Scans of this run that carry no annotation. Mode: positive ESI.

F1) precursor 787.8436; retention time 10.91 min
MAJOR [> 25 %]: m/z 226.951
MINOR [≤ 25 %]: m/z 135.000; 158.965; 176.065; 184.070; 200.955; 216.922; 227.954; 243.945; 244.977; 294.938; 310.921; 314.059; 379.917

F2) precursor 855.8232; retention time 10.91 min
MAJOR [> 25 %]: m/z 158.964; 226.950
MINOR [≤ 25 %]: m/z 200.950; 216.914; 243.939; 269.978; 294.947; 336.927; 362.921; 378.922; 430.911; 540.897; 608.875; 676.890

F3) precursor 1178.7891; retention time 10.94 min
MAJOR [> 25 %]: m/z 226.950; 362.924; 430.910; 498.889; 566.880; 634.886; 702.872
MINOR [≤ 25 %]: m/z 158.963; 227.958; 431.912; 498.845; 634.827; 702.775; 770.863

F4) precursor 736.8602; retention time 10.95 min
MAJOR [> 25 %]: m/z 226.951
MINOR [≤ 25 %]: m/z 158.960; 200.921; 200.952; 227.947; 270.979; 271.976; 284.022; 294.924; 362.919; 393.867; 430.877; 430.915; 498.901

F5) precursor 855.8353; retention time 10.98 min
MAJOR [> 25 %]: m/z 226.950
MINOR [≤ 25 %]: m/z 158.963; 200.951; 243.936; 270.965; 294.916; 310.931; 311.010; 312.028; 336.924; 362.919; 378.923; 379.920; 430.906

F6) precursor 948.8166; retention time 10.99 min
MAJOR [> 25 %]: m/z 226.953; 336.925; 404.914
MINOR [≤ 25 %]: m/z 158.963; 200.953; 227.956; 270.973; 362.914; 406.956; 430.914; 472.903; 474.949; 540.906; 608.892

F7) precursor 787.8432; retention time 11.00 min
MAJOR [> 25 %]: m/z 226.952
MINOR [≤ 25 %]: m/z 158.961; 162.036; 175.957; 176.070; 200.952; 243.945; 294.925; 310.930; 311.018; 336.947; 362.925; 379.893; 446.919

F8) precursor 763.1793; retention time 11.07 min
MAJOR [> 25 %]: m/z 216.921; 226.947; 763.180
MINOR [≤ 25 %]: m/z 158.964; 200.946; 218.923; 225.045; 294.931; 299.045; 300.066; 301.060; 352.902; 359.033; 420.881

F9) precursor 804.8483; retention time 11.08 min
MAJOR [> 25 %]: m/z 226.951; 362.929
MINOR [≤ 25 %]: m/z 155.106; 158.964; 200.959; 227.959; 256.963; 270.968; 294.940; 336.925; 430.903; 430.962; 498.900; 566.885

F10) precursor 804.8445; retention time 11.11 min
MAJOR [> 25 %]: m/z 226.951; 362.923
MINOR [≤ 25 %]: m/z 158.962; 200.949; 256.977; 270.980; 294.934; 430.796; 430.863; 430.915; 498.911; 566.871; 634.838; 702.845

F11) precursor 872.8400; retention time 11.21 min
MAJOR [> 25 %]: m/z 226.951; 362.924; 430.908
MINOR [≤ 25 %]: m/z 158.964; 226.914; 227.955; 294.939; 298.036; 298.938; 392.878; 431.915; 498.904; 566.901; 702.873

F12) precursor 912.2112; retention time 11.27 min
MAJOR [> 25 %]: m/z 226.955; 912.222
MINOR [≤ 25 %]: m/z 158.968; 225.042; 227.958; 240.096; 241.093; 298.023; 336.926; 357.075; 359.027; 362.927; 430.917; 566.892

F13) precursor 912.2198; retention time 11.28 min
MAJOR [> 25 %]: m/z 226.953; 912.221
MINOR [≤ 25 %]: m/z 135.001; 158.963; 200.952; 227.957; 228.966; 294.941; 298.011; 298.034; 300.070; 362.928; 430.925; 472.898

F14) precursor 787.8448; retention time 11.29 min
MAJOR [> 25 %]: m/z 226.950; 243.944
MINOR [≤ 25 %]: m/z 158.962; 175.036; 176.047; 176.066; 265.959; 270.975; 294.941; 311.008; 312.035; 348.998; 362.923; 378.905

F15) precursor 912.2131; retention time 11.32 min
MAJOR [> 25 %]: m/z 226.951; 912.217
MINOR [≤ 25 %]: m/z 200.958; 226.913; 227.959; 241.088; 270.977; 294.932; 300.063; 361.026; 362.932; 364.925; 404.912; 430.916

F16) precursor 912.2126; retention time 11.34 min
MAJOR [> 25 %]: m/z 226.953; 912.217
MINOR [≤ 25 %]: m/z 135.004; 158.965; 200.954; 226.045; 294.938; 298.007; 336.922; 362.910; 362.935; 404.908; 430.917; 437.182

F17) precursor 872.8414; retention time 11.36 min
MAJOR [> 25 %]: m/z 226.950; 430.920
MINOR [≤ 25 %]: m/z 158.967; 216.923; 227.949; 270.986; 294.944; 362.902; 362.925; 430.863; 464.907; 498.902; 530.891; 566.866

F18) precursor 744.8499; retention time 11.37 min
MAJOR [> 25 %]: m/z 134.995; 158.962; 200.952; 226.952; 270.978; 336.926
MINOR [≤ 25 %]: m/z 107.958; 140.982; 201.948; 202.957; 227.957; 265.968; 270.947; 362.917

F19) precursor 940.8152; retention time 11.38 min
MAJOR [> 25 %]: m/z 158.966; 226.952; 362.923; 430.915; 498.901
MINOR [≤ 25 %]: m/z 270.975; 294.936; 307.999; 363.920; 528.853; 566.902; 634.872; 634.916; 702.870

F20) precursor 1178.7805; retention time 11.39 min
MAJOR [> 25 %]: m/z 226.948; 362.927; 430.911; 498.901; 566.886; 634.881; 702.862
MINOR [≤ 25 %]: m/z 158.964; 294.917; 294.942; 431.914; 566.782; 770.845; 906.834

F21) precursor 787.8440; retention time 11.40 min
MAJOR [> 25 %]: m/z 226.950
MINOR [≤ 25 %]: m/z 135.000; 158.960; 175.033; 176.061; 200.955; 226.871; 227.953; 243.940; 311.917; 336.908; 362.924; 404.909; 430.898

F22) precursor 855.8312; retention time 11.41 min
MAJOR [> 25 %]: m/z 226.948; 243.944; 430.906
MINOR [≤ 25 %]: m/z 158.964; 176.066; 242.938; 244.973; 270.967; 294.940; 312.038; 362.933; 379.912; 447.900; 448.004

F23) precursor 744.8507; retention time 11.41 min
MAJOR [> 25 %]: m/z 135.002; 158.963; 200.953; 226.951; 270.975; 336.928
MINOR [≤ 25 %]: m/z 243.941; 269.998; 271.986; 404.911; 447.909; 472.903; 474.946; 544.271

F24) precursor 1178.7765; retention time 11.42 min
MAJOR [> 25 %]: m/z 226.951; 362.923; 430.913; 498.889; 566.884; 634.885
MINOR [≤ 25 %]: m/z 294.932; 566.806; 634.839; 702.825; 702.866; 770.851; 838.827; 906.851

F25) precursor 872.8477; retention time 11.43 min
MAJOR [> 25 %]: m/z 226.950; 430.917
MINOR [≤ 25 %]: m/z 158.971; 227.948; 243.945; 270.984; 294.934; 362.917; 431.912; 498.904; 566.886; 634.879; 770.834; 770.897

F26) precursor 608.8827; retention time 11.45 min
MAJOR [> 25 %]: m/z 135.002; 200.954
MINOR [≤ 25 %]: m/z 158.966; 200.880; 201.959; 202.985; 226.951; 265.112; 269.967; 269.996; 270.953; 270.984; 272.059; 294.944

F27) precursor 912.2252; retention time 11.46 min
MAJOR [> 25 %]: m/z 226.951; 294.940; 362.923; 912.212
MINOR [≤ 25 %]: m/z 158.968; 200.948; 227.954; 297.993; 298.019; 406.946; 430.914; 435.097; 447.900; 498.896

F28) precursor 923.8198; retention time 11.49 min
MAJOR [> 25 %]: m/z 226.951
MINOR [≤ 25 %]: m/z 135.002; 158.967; 200.949; 243.942; 244.980; 270.976; 294.926; 312.045; 362.928; 379.916; 430.919; 447.894; 566.841

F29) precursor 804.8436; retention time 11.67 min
MAJOR [> 25 %]: m/z 226.950
MINOR [≤ 25 %]: m/z 158.962; 200.898; 200.944; 226.895; 227.952; 228.957; 270.973; 294.939; 362.925; 430.908; 462.948

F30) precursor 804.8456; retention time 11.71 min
MAJOR [> 25 %]: m/z 226.950; 362.925
MINOR [≤ 25 %]: m/z 158.958; 226.877; 227.952; 260.941; 270.976; 294.928; 297.999; 362.882; 394.967; 430.917; 472.911; 498.906

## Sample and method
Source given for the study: animalia
Mass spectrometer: maXis
Preparation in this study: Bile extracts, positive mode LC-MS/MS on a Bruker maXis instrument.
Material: bile
Method: positive mode LC-MS/MS, maXis
Study: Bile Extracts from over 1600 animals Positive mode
